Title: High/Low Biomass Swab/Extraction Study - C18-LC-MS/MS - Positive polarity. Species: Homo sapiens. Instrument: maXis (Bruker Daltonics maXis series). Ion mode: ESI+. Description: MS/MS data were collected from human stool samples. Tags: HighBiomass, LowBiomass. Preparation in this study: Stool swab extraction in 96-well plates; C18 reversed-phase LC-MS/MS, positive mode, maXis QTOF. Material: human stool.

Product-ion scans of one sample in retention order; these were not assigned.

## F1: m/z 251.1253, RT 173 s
96.091:75
105.071:147
129.064:86
131.087:103
135.082:77
137.093:91
150.059:118
158.069:130
163.113:101
170.061:203
171.069:78
172.066:104
173.033:103
173.059:84
177.091:84
182.117:81
186.041:107
189.132:115
190.087:78
190.123:98
191.076:97
194.086:83
199.064:80
199.110:107
204.057:86
207.139:80
213.163:83
214.960:77
216.104:80
221.155:97
226.051:78
229.078:78
232.187:77
235.131:186
239.121:106
251.126:999

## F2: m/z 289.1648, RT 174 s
85.062:456
87.045:488
88.066:496
97.070:440
106.070:472
109.025:433
123.082:543
133.038:472
134.049:433
139.079:448
141.090:999
153.092:503
160.992:920
161.128:503
171.027:488
175.063:480
177.009:503
177.091:480
178.093:456
181.086:535
189.077:559
194.124:456
209.115:472
211.128:920
217.129:629
222.040:503
226.192:543
229.078:543
231.122:433
249.067:472
253.149:448
258.052:464
267.104:543
268.200:621
271.152:511
276.006:551

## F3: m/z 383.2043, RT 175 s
93.069:141
107.086:141
160.992:143
165.135:148
177.093:134
183.121:137
184.101:148
193.125:159
205.013:148
205.092:137
213.047:139
215.068:188
220.951:137
221.090:186
234.133:177
235.097:146
238.042:255
248.092:139
260.151:134
275.096:155
279.069:134
282.070:152
284.133:134
287.111:146
294.164:166
309.213:134
315.082:146
317.148:181
325.163:177
326.010:146
327.156:134
339.076:139
348.185:177
349.151:152
381.187:412
383.203:999

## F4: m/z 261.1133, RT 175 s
97.064:344
113.060:445
125.098:445
135.082:337
143.105:388
151.118:331
157.123:331
160.042:439
160.993:388
163.047:363
167.111:426
170.095:356
171.079:420
179.108:331
183.097:687
184.101:382
192.075:407
197.124:999
204.097:394
207.141:337
209.112:375
209.164:681
215.086:382
215.129:337
218.161:369
220.095:382
221.137:375
225.060:382
225.143:471
234.118:471
238.046:426
239.091:560
242.091:394
243.125:681
243.158:407
244.168:344

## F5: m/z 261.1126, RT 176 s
83.050:302
101.065:317
107.089:323
123.044:468
125.094:635
137.098:359
141.131:297
143.108:650
147.110:286
148.088:375
151.120:338
162.132:302
163.077:328
178.069:302
183.108:291
186.068:317
186.147:291
198.117:333
207.099:286
207.138:427
209.118:312
209.152:291
225.151:900
225.887:328
227.124:999
227.166:863
231.102:317
232.118:297
234.127:312
239.066:307
243.123:869
244.127:452
245.143:473
253.081:333
253.103:364
256.069:312

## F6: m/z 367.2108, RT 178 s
119.048:109
121.067:125
131.085:114
147.083:116
167.072:107
177.118:111
183.103:118
184.075:121
189.099:111
203.082:147
205.104:123
225.075:114
227.153:116
240.073:126
246.067:105
247.048:139
247.163:105
251.086:105
253.062:107
262.162:119
265.123:112
305.077:107
329.151:111
343.141:118
349.158:170
349.202:306
350.159:112
351.180:109
351.209:153
358.192:133
358.697:109
361.122:109
361.201:123
365.159:269
365.309:111
367.210:999

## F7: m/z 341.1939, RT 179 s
83.048:473
90.903:420
95.051:406
99.044:420
101.057:420
105.035:406
109.098:453
137.058:406
140.124:613
143.108:413
149.074:393
158.998:400
159.103:406
163.076:999
169.081:480
176.074:433
179.915:446
181.051:866
183.097:613
190.104:420
193.095:406
197.082:426
199.061:666
216.122:433
236.100:480
238.114:413
243.076:433
253.131:426
264.152:400
278.130:406
279.083:400
283.148:506
313.070:453
331.153:400
339.176:959
341.192:813

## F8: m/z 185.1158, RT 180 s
95.084:87
97.067:89
107.086:89
108.033:100
121.083:94
121.098:235
124.121:73
125.090:92
127.074:110
127.095:73
129.125:86
131.003:91
136.057:75
139.112:194
141.091:94
142.960:95
145.105:86
153.052:125
153.124:92
154.119:75
162.016:122
163.115:76
163.949:83
164.064:124
165.079:94
167.075:79
167.104:76
170.046:95
173.082:83
174.080:110
175.060:100
177.068:102
180.030:91
181.037:98
182.057:87
185.115:999

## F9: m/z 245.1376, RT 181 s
87.041:699
98.977:329
101.025:335
142.091:394
143.070:317
154.062:429
157.088:388
160.085:488
166.192:329
167.106:370
172.094:799
173.017:382
173.059:341
183.100:353
183.119:417
185.120:494
186.114:999
188.073:353
188.105:429
193.084:341
199.086:435
200.089:317
204.933:370
206.119:353
209.115:388
209.161:347
211.131:576
220.077:388
224.077:417
225.100:359
226.144:329
226.165:323
227.131:681
229.156:323
231.050:323
245.134:852

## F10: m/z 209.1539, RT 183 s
93.084:316
99.044:280
100.058:280
101.055:347
105.036:953
107.088:296
109.103:347
122.912:285
123.081:566
123.117:275
125.098:296
127.071:341
127.111:999
133.102:341
134.108:290
142.063:336
143.151:285
145.029:280
149.060:408
149.133:403
151.070:566
151.111:627
153.089:494
161.871:331
165.092:290
166.087:296
167.144:290
173.133:357
174.133:301
175.110:438
190.079:331
191.114:290
191.144:897
195.062:296
197.089:311
209.156:714

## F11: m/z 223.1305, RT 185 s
105.073:78
111.075:64
119.094:65
121.102:61
123.080:59
133.066:56
135.080:65
137.053:66
147.076:97
151.008:59
151.052:74
153.077:88
159.969:76
165.129:66
174.070:88
180.070:73
183.068:66
193.076:60
193.098:60
194.075:58
199.056:90
204.086:64
205.075:63
205.125:66
210.077:85
211.075:58
213.113:86
214.122:89
223.131:999

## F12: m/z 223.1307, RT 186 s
79.015:183
89.060:160
106.036:192
119.089:221
123.082:192
125.055:163
129.091:259
137.057:179
141.060:183
141.086:179
141.966:157
153.052:205
159.972:160
162.986:189
169.062:310
169.093:195
172.053:176
176.064:163
177.055:166
178.173:230
180.070:355
184.094:199
185.115:192
187.103:259
191.995:170
195.142:237
201.095:227
202.102:195
205.120:170
207.105:179
209.049:166
213.119:170
214.107:166
217.034:166
217.070:160
223.131:999

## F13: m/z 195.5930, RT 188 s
83.086:522
89.058:999
95.047:531
95.086:898
99.045:577
99.076:541
105.034:522
105.069:468
107.084:522
109.066:550
109.112:477
113.963:477
122.991:486
128.052:468
129.091:504
132.042:559
133.101:688
136.073:586
137.100:531
141.046:513
149.101:605
150.096:660
151.111:632
154.060:632
163.052:541
167.033:504
168.100:880
169.049:477
177.092:568
184.079:541
184.097:531
185.045:559
185.093:568
191.031:522

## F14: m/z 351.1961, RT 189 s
89.059:999
97.027:382
123.082:543
131.110:402
133.088:650
135.087:382
144.077:798
147.119:422
149.130:463
153.093:396
155.096:382
166.088:818
169.986:416
171.061:416
171.100:436
181.069:416
188.103:784
193.164:389
208.082:409
210.117:396
211.138:456
229.087:711
232.085:409
232.136:429
245.072:610
249.158:396
255.112:396
256.114:952
258.111:476
273.117:456
275.164:429
276.125:402
286.125:476
316.103:409
331.162:442
333.176:650

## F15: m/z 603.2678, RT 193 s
107.056:68
139.074:123
155.069:73
181.048:139
183.065:141
191.043:71
201.168:68
209.048:223
227.060:344
228.058:171
233.088:81
245.071:249
255.094:110
263.080:153
267.153:92
296.166:82
298.147:70
307.151:272
317.118:74
332.101:69
337.110:74
357.057:76
365.130:82
367.198:98
379.191:74
381.716:91
387.141:98
393.156:70
413.293:70
414.168:70
415.166:999
416.169:231
480.711:77
569.135:85
580.072:81
585.313:79

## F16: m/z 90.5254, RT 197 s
75.011:666
79.017:999
81.521:539
86.445:215
87.690:431
88.024:979
90.525:783

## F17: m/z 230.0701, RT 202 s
95.049:62
105.033:426
106.038:121
107.084:71
109.100:94
119.083:66
120.938:76
135.116:120
143.029:61
145.017:107
146.060:82
149.058:330
150.062:281
155.072:71
155.107:108
160.990:177
171.069:65
172.097:227
173.118:64
174.122:67
178.999:157
182.992:63
193.054:70
195.101:61
195.136:354
197.014:92
198.061:64
200.120:71
207.051:126
207.079:65
211.080:101
212.098:164
213.143:108
218.105:83
220.092:64
230.071:999

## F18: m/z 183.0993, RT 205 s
93.073:126
95.088:123
97.064:128
97.969:130
99.027:145
107.016:121
109.099:135
111.086:133
119.002:133
123.076:278
125.055:128
128.050:133
137.058:123
139.044:121
141.956:301
141.973:161
142.137:128
145.014:135
145.858:154
148.037:142
149.142:173
152.104:147
155.143:123
156.142:130
159.972:133
160.058:154
161.042:128
163.034:166
165.088:249
165.127:171
166.127:150
170.051:152
172.074:166
172.126:138
173.087:142
183.100:999

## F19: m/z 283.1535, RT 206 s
101.059:153
123.042:166
135.123:171
136.054:189
140.108:197
149.024:181
149.061:253
153.097:230
167.139:194
181.085:164
186.128:240
191.103:161
192.091:158
195.096:158
203.115:184
205.117:220
205.138:240
207.070:164
212.101:166
214.083:194
223.105:176
223.134:393
224.097:176
226.102:179
229.074:194
233.127:179
239.128:161
247.125:202
251.145:161
261.064:171
261.094:161
263.168:271
265.145:360
265.174:161
274.110:166
283.151:999

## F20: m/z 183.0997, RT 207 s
83.088:231
95.049:222
95.088:273
97.066:269
100.050:239
105.033:252
109.104:277
119.089:218
122.096:176
123.081:407
124.092:227
135.045:260
137.056:273
137.093:239
138.054:256
139.046:256
139.114:206
141.959:567
142.061:260
145.016:231
145.060:260
147.083:222
151.062:407
153.018:256
154.050:222
155.113:210
159.068:222
160.057:193
161.992:256
162.988:185
165.092:210
166.096:382
166.128:264
171.079:302
183.102:999

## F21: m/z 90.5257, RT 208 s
79.019:453
87.956:429
88.023:999

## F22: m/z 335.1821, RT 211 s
99.044:95
108.082:93
113.058:85
151.076:87
154.102:87
164.115:88
168.009:119
179.002:98
183.037:157
183.070:106
185.029:87
188.073:100
212.078:91
219.099:97
223.093:85
228.083:90
230.069:173
230.111:88
233.094:87
237.120:107
241.090:90
242.076:91
261.136:91
262.130:94
271.119:104
271.142:85
276.204:93
277.133:93
283.174:87
291.082:93
295.048:128
297.673:84
313.111:131
317.156:98
317.235:94
335.183:999

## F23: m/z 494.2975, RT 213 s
87.053:199
89.061:487
99.086:236
124.081:363
133.086:999
164.102:245
172.103:211
177.057:214
177.108:338
181.107:239
184.099:202
185.078:214
189.105:248
212.136:258
221.137:273
233.073:279
257.091:223
267.158:472
281.141:217
291.127:323
298.679:217
305.132:295
307.125:205
315.135:205
323.152:251
351.164:205
408.241:230
435.163:233
458.818:211
459.136:202
461.654:205
471.208:214
478.282:214
482.225:230
491.276:217
491.782:223

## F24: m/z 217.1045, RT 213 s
97.099:533
99.078:388
105.032:485
105.047:504
115.037:494
118.903:533
123.038:698
125.097:427
145.019:368
157.108:349
158.083:485
161.095:553
163.080:465
165.071:388
166.060:679
168.092:436
172.100:621
174.955:485
175.092:368
175.110:398
176.127:494
176.980:523
178.064:630
180.091:368
181.056:611
185.064:523
187.079:378
196.076:746
197.147:388
199.064:514
199.092:999
199.126:368
201.041:601
201.162:407
204.026:504
207.068:475

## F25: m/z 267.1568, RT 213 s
98.985:126
101.065:95
109.062:121
119.089:117
133.102:117
135.075:113
141.089:97
153.134:125
160.994:95
163.054:95
165.094:112
165.128:113
169.049:136
172.116:95
176.986:106
178.043:179
181.056:143
183.083:117
186.115:121
194.069:102
197.058:115
197.089:130
197.835:99
198.064:112
203.144:108
207.145:136
210.092:112
225.063:100
226.058:100
231.136:117
245.080:147
246.176:136
249.144:188
250.107:110
250.179:104
267.156:999

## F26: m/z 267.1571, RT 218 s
87.041:114
101.059:117
105.034:120
121.062:133
122.067:99
123.080:91
137.079:99
137.095:117
143.105:102
149.059:138
149.096:96
151.070:101
163.108:96
168.099:94
178.053:101
183.078:101
184.097:107
186.090:104
186.114:101
188.152:94
191.150:99
197.075:102
200.087:96
200.162:110
210.114:152
216.078:107
227.102:115
231.111:131
247.085:169
249.111:154
251.124:148
251.161:120
256.127:122
258.141:148
260.145:99
267.157:999

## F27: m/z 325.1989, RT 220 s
99.043:374
111.079:410
119.087:208
142.072:487
149.050:222
151.108:219
161.103:219
163.088:226
164.105:230
183.105:219
191.032:212
209.115:222
213.122:215
215.054:236
216.110:208
223.155:222
227.128:240
231.137:215
235.131:258
236.096:254
238.004:258
243.172:233
246.083:244
281.149:230
283.043:215
284.188:240
291.116:222
291.150:240
306.209:290
309.170:350
314.701:226
318.667:208
323.109:215
323.147:505
323.184:222
325.195:999

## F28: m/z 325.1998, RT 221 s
107.085:340
119.083:340
121.098:359
129.069:268
131.085:272
133.102:291
137.058:300
145.050:281
145.098:322
146.111:277
165.097:359
175.110:295
177.089:295
177.129:295
183.110:463
183.151:345
193.178:281
197.013:300
200.942:277
201.072:331
208.033:272
220.095:327
222.090:295
225.144:340
251.135:309
251.177:277
271.168:381
273.182:345
276.151:286
288.136:272
289.176:377
291.193:858
306.129:331
306.220:295
309.172:436
325.197:999

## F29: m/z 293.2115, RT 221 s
83.088:933
85.028:659
89.062:604
97.103:637
100.116:769
114.064:615
119.085:648
125.093:999
137.096:703
139.102:604
143.110:615
144.049:812
144.080:670
151.070:648
153.091:626
155.106:791
167.108:823
173.135:900
182.044:604
183.065:626
183.132:648
188.086:615
195.145:769
221.111:659
228.143:714
233.076:604
234.106:681
249.045:637
259.158:735
268.074:769
268.161:615
275.167:725
277.150:900
277.184:747
280.137:714
285.174:735

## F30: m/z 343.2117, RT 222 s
99.042:860
105.034:565
113.121:573
125.058:524
125.099:590
127.114:590
141.099:524
150.110:581
163.075:999
167.113:549
169.057:532
169.127:549
181.052:549
183.103:974
185.088:565
187.092:524
189.077:581
193.090:565
205.129:598
219.098:516
233.160:590
237.155:540
239.106:549
243.119:696
247.066:516
259.081:762
259.155:565
277.137:516
277.176:516
289.180:606
291.097:524
291.193:614
292.170:606
293.231:639
309.202:598
315.718:590

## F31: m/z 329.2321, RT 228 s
94.034:452
95.088:465
95.954:417
99.082:664
105.039:431
124.087:561
129.094:459
137.100:999
143.104:424
144.044:465
151.113:472
159.100:595
161.094:438
161.146:479
167.103:445
173.061:410
195.052:445
195.101:472
203.104:520
204.089:452
207.135:410
209.115:814
209.160:459
230.132:410
231.053:493
235.910:424
242.096:575
243.120:431
247.086:616
267.127:479
288.123:472
295.190:684
309.167:486
310.231:493
311.182:547
311.227:725

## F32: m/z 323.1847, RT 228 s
107.084:408
115.075:343
127.116:639
146.031:349
147.129:349
157.021:325
159.005:355
169.088:491
175.000:414
176.095:372
193.091:378
205.161:355
207.050:331
208.090:390
212.076:378
221.093:396
227.146:390
233.143:431
234.106:420
237.099:431
238.087:372
247.085:508
252.095:426
252.193:355
259.075:378
266.160:431
283.019:372
289.176:367
304.150:414
305.173:520
307.197:561
312.051:337
321.139:355
321.167:999
321.201:367
323.185:485

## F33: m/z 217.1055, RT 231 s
82.075:175
87.047:228
99.078:353
110.109:221
111.109:145
119.046:142
123.082:191
124.995:162
127.073:168
132.003:152
134.104:185
139.114:201
141.077:125
145.077:231
152.124:142
155.071:142
158.076:158
159.118:135
162.088:201
170.137:132
171.121:175
176.074:148
179.020:142
181.054:162
185.077:191
186.069:162
189.036:152
191.122:208
194.079:274
196.004:214
196.093:158
198.075:132
202.023:188
205.084:234
213.075:135
217.106:999

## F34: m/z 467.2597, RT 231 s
80.054:221
87.047:200
111.083:183
133.087:290
141.129:186
144.083:244
163.108:401
167.075:305
175.073:226
177.111:212
183.100:279
185.104:212
189.143:189
224.139:200
225.075:192
225.096:189
241.819:189
262.111:186
265.139:232
267.159:456
282.257:195
359.166:195
363.175:285
367.219:200
387.180:311
447.268:302
448.236:241
449.254:299
450.758:186
451.228:215
457.843:186
459.900:244
462.269:229
465.251:726
465.291:253
467.255:999

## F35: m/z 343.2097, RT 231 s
107.087:599
125.055:527
127.165:695
135.079:719
137.098:639
139.006:471
147.117:496
149.135:519
155.110:583
163.075:863
165.092:488
177.094:471
190.172:488
196.105:480
205.155:471
209.116:616
209.150:999
212.125:519
219.186:496
221.158:599
242.108:607
254.154:527
261.124:567
263.126:607
271.119:583
271.168:503
273.179:576
291.195:591
304.095:567
307.254:503
311.110:527
323.223:527
325.199:623
327.195:695
332.710:536
341.213:496

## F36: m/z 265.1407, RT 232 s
82.026:141
83.052:182
87.041:176
107.082:168
111.077:144
119.089:203
120.991:180
125.106:170
133.070:191
134.063:170
136.122:161
139.110:230
159.113:138
167.049:155
174.091:212
179.036:200
181.048:168
192.097:176
194.077:263
195.059:159
205.084:174
206.982:153
207.128:168
208.079:141
209.118:153
217.111:165
234.106:185
235.062:185
237.106:161
241.100:174
243.132:155
244.085:188
246.085:191
247.127:168
249.143:275
265.141:999

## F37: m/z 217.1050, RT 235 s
84.965:115
93.069:83
97.029:81
107.084:96
128.066:131
129.051:110
144.070:85
155.012:77
155.036:119
162.922:46
163.794:37
163.812:42
163.919:40
171.116:106
173.114:81
175.071:131
176.074:150
177.054:108
177.081:171
178.999:90
182.152:83
183.106:108
188.062:87
188.084:85
193.059:98
195.087:102
197.005:112
198.081:77
198.103:87
199.005:58
199.140:125
201.120:75
206.076:106
207.110:108
214.186:52
217.104:999

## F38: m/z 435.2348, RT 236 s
123.049:90
133.091:83
140.073:81
150.137:107
165.071:78
183.092:83
185.053:75
189.116:95
193.120:75
196.082:81
201.130:91
206.102:79
216.049:77
227.117:79
229.078:92
250.145:96
253.109:90
255.119:82
261.108:77
288.143:94
299.168:84
305.100:92
307.185:81
314.158:88
319.154:81
328.967:77
335.176:90
373.256:84
377.200:129
382.123:88
416.866:81
417.161:75
417.185:90
418.276:83
433.223:169
435.232:999

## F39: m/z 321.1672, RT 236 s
112.077:313
113.064:293
118.085:293
125.104:259
143.086:293
147.115:313
150.066:214
151.072:303
163.077:249
164.115:268
165.087:298
165.125:278
176.983:239
184.073:368
187.098:259
205.121:234
206.085:268
207.096:323
225.153:273
229.097:259
233.076:293
234.121:283
248.133:318
261.146:492
263.155:244
275.129:283
278.177:253
284.194:244
291.137:348
295.120:244
301.169:293
311.104:249
312.114:333
312.171:263
313.701:253
321.170:999

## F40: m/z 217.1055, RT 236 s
105.033:96
135.119:199
136.115:143
141.089:209
156.145:189
158.993:179
165.097:202
167.036:179
171.141:159
177.097:139
181.125:163
183.025:173
183.103:179
184.875:219
185.056:179
185.938:146
186.096:242
187.005:186
189.149:189
194.066:176
196.074:166
197.086:212
199.977:106
200.067:106
201.078:176
204.047:176
204.114:222
205.056:173
206.099:123
207.028:206
207.099:193
217.105:999
